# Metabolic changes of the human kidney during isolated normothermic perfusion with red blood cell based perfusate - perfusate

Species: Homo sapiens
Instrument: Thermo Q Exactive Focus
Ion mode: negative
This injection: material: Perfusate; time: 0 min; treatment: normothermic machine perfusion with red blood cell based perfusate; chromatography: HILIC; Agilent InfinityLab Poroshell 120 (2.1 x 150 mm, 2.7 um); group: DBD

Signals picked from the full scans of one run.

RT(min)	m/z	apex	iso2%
1.55	159.869	1.0e5	-
1.55	101.981	3.5e4	-
1.55	143.915	3.1e4	-
1.55	108.996	2.6e5	-
1.55	183.934	1.4e5	-
1.55	185.996	4.3e4	-
1.55	304.078	4.2e4	-
1.55	169.025	3.5e4	-
1.56	121.039	1.1e5	-
1.56	101.024	1.0e5	-
1.56	214.047	4.3e4	-
1.56	172.098	3.7e4	-
1.57	176.983	1.2e5	-
1.57	125.900	7.4e4	-
1.57	235.953	4.1e4	-
1.58	117.056	4.8e4	-
1.58	167.983	3.3e4	-
1.58	111.000	3.1e4	-
1.58	113.022	1.2e5	-
1.58	247.989	9.6e4	-
1.58	119.000	3.6e4	-
1.59	415.092	4.1e4	-
1.59	255.124	4.0e4	-
1.59	329.269	2.8e4	-
1.59	287.082	1.3e5	-
1.59	820.180	4.0e4	-
1.59	344.037	4.0e4	-
1.59	241.108	3.6e4	-
1.59	180.078	3.4e4	-
1.59	424.077	3.3e4	-
1.60	181.917	5.8e4	-
1.60	154.947	4.8e4	-
1.60	199.823	4.7e4	-
1.60	74.990	3.4e4	-
1.60	615.174	3.2e4	-
1.61	234.976	2.5e5	-
1.61	368.081	1.7e5	-
1.61	236.971	1.0e5	-
1.61	137.036	9.1e4	-
1.61	348.104	7.9e4	-
1.61	180.813	6.8e4	-
1.61	162.982	6.7e4	-
1.61	114.020	3.6e4	-
1.61	270.207	3.5e4	-
1.61	257.139	3.0e4	-
1.61	153.044	2.9e4	-
1.61	92.034	8.1e4	-
1.61	224.032	8.0e4	-
1.61	201.822	7.5e4	-
1.61	235.974	7.2e4	-
1.61	821.181	5.0e4	-
1.61	311.135	4.8e4	-
1.61	283.155	3.0e4	-
1.62	180.999	5.0e4	-
1.62	145.086	4.0e4	-
1.62	229.181	3.3e4	-
1.62	149.024	3.2e4	-
1.62	118.005	5.2e4	-
1.62	524.112	3.5e4	-
1.62	150.002	3.4e4	-
1.62	127.897	3.3e4	-
1.62	358.013	3.3e4	-
1.63	178.815	1.4e5	-
1.63	144.157	4.4e4	-
1.63	140.920	4.0e4	-
1.63	184.014	3.9e4	-
1.63	183.005	3.8e4	-
1.63	165.097	3.3e4	-
1.63	141.868	3.2e4	-
1.63	132.942	2.9e4	-
1.63	100.933	1.3e5	-
1.63	179.918	1.2e5	-
1.63	147.004	5.0e4	-
1.63	133.087	4.0e4	-
1.63	140.009	3.0e4	-
1.64	169.017	2.7e5	-
1.64	146.024	6.1e4	-
1.64	156.944	4.8e4	-
1.64	74.990	4.1e4	-
1.64	253.145	3.4e4	-
1.64	822.180	3.4e4	-
1.64	295.100	5.7e4	-
1.64	232.979	5.0e4	-
1.64	288.226	4.8e4	-
1.64	113.024	3.4e4	-
1.64	507.030	3.3e4	-
1.64	197.082	3.2e4	-
1.64	180.957	3.2e4	-
1.65	156.990	2.3e5	-
1.65	349.098	5.2e4	-
1.65	167.983	3.2e4	-
1.65	89.024	2.7e5	-
1.65	105.019	6.6e4	-
1.65	748.163	3.4e4	-
1.65	155.035	3.2e4	-
1.65	311.295	3.1e4	-
1.66	176.817	8.7e4	-
1.66	181.009	7.1e4	-
1.66	183.102	4.7e4	-
1.66	141.092	3.7e4	-
